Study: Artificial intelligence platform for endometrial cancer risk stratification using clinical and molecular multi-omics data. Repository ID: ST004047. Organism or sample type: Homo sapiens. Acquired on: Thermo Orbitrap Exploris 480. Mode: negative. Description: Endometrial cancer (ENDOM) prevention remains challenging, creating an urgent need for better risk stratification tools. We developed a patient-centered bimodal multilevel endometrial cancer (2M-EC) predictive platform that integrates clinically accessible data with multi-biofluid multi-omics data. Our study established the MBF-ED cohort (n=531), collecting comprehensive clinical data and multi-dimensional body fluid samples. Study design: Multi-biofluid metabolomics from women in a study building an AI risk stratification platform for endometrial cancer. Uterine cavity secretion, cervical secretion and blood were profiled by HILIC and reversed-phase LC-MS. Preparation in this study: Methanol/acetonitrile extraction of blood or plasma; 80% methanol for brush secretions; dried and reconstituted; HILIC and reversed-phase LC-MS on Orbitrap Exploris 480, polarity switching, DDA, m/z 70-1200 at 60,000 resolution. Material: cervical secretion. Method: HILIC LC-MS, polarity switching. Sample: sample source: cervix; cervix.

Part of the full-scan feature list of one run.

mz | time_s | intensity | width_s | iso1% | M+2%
279.163 | 23 | 7.0e6 | 3 | - | -
368.976 | 23 | 5.7e6 | 4 | - | -
107.025 | 23 | 4.7e6 | 3 | - | -
355.161 | 23 | 4.3e6 | 2 | - | -
465.304 | 24 | 2.0e9 | 3 | 31 | 3
265.148 | 24 | 8.7e8 | 3 | 13 | 5
309.174 | 24 | 4.0e8 | 3 | 15 | -
337.205 | 24 | 2.1e8 | 4 | 21 | -
202.079 | 24 | 9.5e7 | 5 | 17 | -
463.289 | 24 | 9.4e6 | 3 | - | -
96.960 | 24 | 8.2e6 | 3 | - | -
409.263 | 24 | 7.2e6 | 3 | - | -
195.066 | 24 | 6.0e6 | 3 | - | -
435.205 | 24 | 3.9e6 | 3 | - | -
126.905 | 24 | 1.2e9 | 3 | - | -
353.200 | 24 | 2.5e8 | 3 | 18 | 4
381.232 | 24 | 1.2e8 | 3 | 19 | -
473.282 | 24 | 1.1e8 | 3 | 35 | 5
380.714 | 24 | 9.6e7 | 3 | - | -
229.012 | 24 | 4.4e7 | 3 | 9 | -
266.018 | 24 | 2.6e7 | 3 | - | -
437.310 | 24 | 1.3e7 | 4 | 29 | -
489.081 | 24 | 1.1e7 | 3 | - | -
479.284 | 24 | 1.0e7 | 3 | - | -
162.903 | 24 | 7.7e6 | 2 | - | -
453.086 | 24 | 7.1e6 | 3 | - | -
226.830 | 24 | 7.1e6 | 5 | - | -
323.153 | 24 | 5.8e6 | 5 | - | -
307.158 | 24 | 5.4e6 | 3 | - | -
325.184 | 25 | 3.2e9 | 3 | 20 | 4
339.200 | 25 | 2.4e9 | 3 | 21 | 4
485.282 | 25 | 3.6e8 | 3 | 32 | 6
397.226 | 25 | 1.4e8 | 3 | 23 | -
425.258 | 25 | 8.5e7 | 3 | 18 | -
469.284 | 25 | 4.7e7 | 3 | 26 | -
417.210 | 25 | 2.0e7 | 3 | - | -
252.073 | 25 | 1.1e7 | 3 | - | -
279.127 | 25 | 9.4e6 | 3 | - | -
349.002 | 25 | 8.9e6 | 4 | - | -
395.190 | 25 | 5.2e6 | 2 | - | -
351.185 | 25 | 4.8e6 | 3 | - | -
311.168 | 26 | 3.2e9 | 3 | 18 | 4
297.153 | 26 | 9.2e8 | 3 | 17 | 4
212.002 | 26 | 3.4e8 | 3 | 9 | -
367.158 | 26 | 2.2e8 | 3 | 22 | 3
183.012 | 26 | 7.8e7 | 3 | - | -
441.253 | 26 | 5.4e7 | 3 | 33 | -
337.185 | 26 | 2.6e7 | 3 | - | -
323.169 | 26 | 2.6e7 | 2 | 21 | -
481.299 | 26 | 2.1e7 | 3 | 19 | -
213.964 | 26 | 1.8e7 | 3 | - | -
513.310 | 26 | 1.8e7 | 3 | - | -
206.997 | 26 | 7.5e6 | 2 | - | -
197.028 | 26 | 5.7e6 | 2 | - | -
659.341 | 26 | 4.8e6 | 2 | - | -
203.087 | 26 | 4.2e6 | 5 | - | -
369.174 | 26 | 7.1e7 | 3 | 23 | -
309.154 | 26 | 1.2e7 | 4 | - | -
353.180 | 26 | 1.1e7 | 3 | - | -
241.976 | 26 | 5.1e6 | 2 | - | -
281.143 | 26 | 4.6e6 | 2 | - | -
135.945 | 27 | 6.5e6 | 4 | - | -
112.986 | 28 | 2.6e9 | 5 | 2 | -
248.960 | 28 | 3.8e7 | 4 | - | -
226.978 | 28 | 2.0e7 | 3 | - | -
69.999 | 28 | 1.3e7 | 4 | - | -
397.206 | 28 | 1.2e7 | 5 | 21 | -
152.978 | 28 | 6.5e6 | 4 | - | -
264.934 | 28 | 6.5e6 | 4 | - | -
80.965 | 28 | 4.5e6 | 7 | - | -
374.273 | 28 | 3.1e7 | 3 | 24 | -
129.056 | 28 | 2.0e7 | 4 | - | -
401.284 | 28 | 1.8e7 | 3 | 26 | -
236.096 | 28 | 1.2e7 | 5 | - | -
196.011 | 28 | 1.0e7 | 4 | - | -
399.221 | 28 | 7.9e6 | 4 | 30 | -
529.305 | 28 | 5.7e6 | 3 | - | -
601.362 | 28 | 4.6e6 | 3 | - | -
154.974 | 28 | 3.7e6 | 4 | - | -
227.038 | 28 | 3.3e6 | 3 | - | -
319.231 | 29 | 7.4e7 | 5 | 18 | 4
346.242 | 29 | 4.0e7 | 3 | 18 | -
373.253 | 29 | 2.0e7 | 3 | - | -
303.200 | 29 | 1.1e7 | 3 | - | -
82.954 | 29 | 1.1e7 | 5 | - | -
355.195 | 29 | 1.0e7 | 3 | 19 | -
573.331 | 29 | 5.6e6 | 3 | - | -
471.115 | 29 | 5.0e6 | 3 | - | -
360.257 | 29 | 4.0e6 | 3 | - | -
304.770 | 29 | 3.9e6 | 3 | - | -
217.836 | 29 | 3.9e6 | 3 | - | -
306.768 | 29 | 3.7e6 | 5 | - | -
245.067 | 29 | 3.6e6 | 2 | - | -
275.169 | 30 | 4.9e7 | 4 | 17 | -
115.040 | 30 | 3.1e7 | 3 | 4 | -
341.179 | 30 | 1.5e7 | 3 | 15 | -
215.838 | 30 | 9.4e6 | 6 | - | -
148.907 | 30 | 5.8e6 | 4 | - | -
201.918 | 30 | 5.6e6 | 3 | - | -
213.023 | 30 | 5.5e6 | 3 | - | -
